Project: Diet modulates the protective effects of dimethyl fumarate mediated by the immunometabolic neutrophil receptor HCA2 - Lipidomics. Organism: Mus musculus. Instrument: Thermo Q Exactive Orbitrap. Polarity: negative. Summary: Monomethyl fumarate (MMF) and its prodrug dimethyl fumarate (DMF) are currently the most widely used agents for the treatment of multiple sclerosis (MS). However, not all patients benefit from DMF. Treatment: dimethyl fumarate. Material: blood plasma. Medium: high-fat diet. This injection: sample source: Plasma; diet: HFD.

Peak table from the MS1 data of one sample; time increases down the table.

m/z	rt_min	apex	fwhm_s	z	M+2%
469.783	0.36	5.6e4	7	-	-
483.799	0.36	4.7e4	7	-	-
361.162	1.18	5.3e4	4	-	-
1487.827	1.20	6.8e5	7	-	-
1443.802	1.20	6.5e5	5	-	-
1221.665	1.20	6.2e5	5	1	-
1399.775	1.20	5.1e5	5	-	-
1177.640	1.20	4.1e5	9	-	-
1621.800	1.20	2.6e5	12	1	-
1696.929	1.20	2.5e5	14	-	-
1665.827	1.20	2.5e5	9	1	-
1577.775	1.20	2.3e5	12	1	-
1710.857	1.20	1.6e5	12	-	-
588.896	1.20	1.1e5	5	-	-
1563.847	1.23	5.1e5	14	1	-
1431.770	1.23	5.1e5	14	-	-
1475.795	1.23	4.9e5	14	-	-
500.852	1.23	4.6e5	12	-	-
490.823	1.23	4.3e5	8	-	-
516.826	1.23	3.9e5	8	-	-
584.814	1.23	3.7e5	5	-	-
510.881	1.23	3.4e5	7	-	-
526.855	1.23	2.8e5	10	-	-
374.052	1.23	2.6e5	13	-	-
578.868	1.23	2.5e5	5	-	-
1255.664	1.23	2.2e5	13	-	-
1211.640	1.23	1.5e5	13	1	-
411.122	1.23	1.4e5	17	-	-
566.753	1.25	4.4e5	8	-	-
482.791	1.25	4.3e5	8	-	-
508.794	1.25	4.1e5	8	-	-
576.782	1.25	4.0e5	8	-	-
492.821	1.25	3.9e5	8	-	-
359.119	1.25	3.9e5	8	-	-
574.785	1.25	3.7e5	8	-	-
472.763	1.25	3.7e5	8	-	-
506.797	1.25	3.2e5	8	-	-
364.024	1.25	3.2e5	13	-	-
518.823	1.25	3.2e5	8	-	-
564.756	1.25	3.1e5	8	-	-
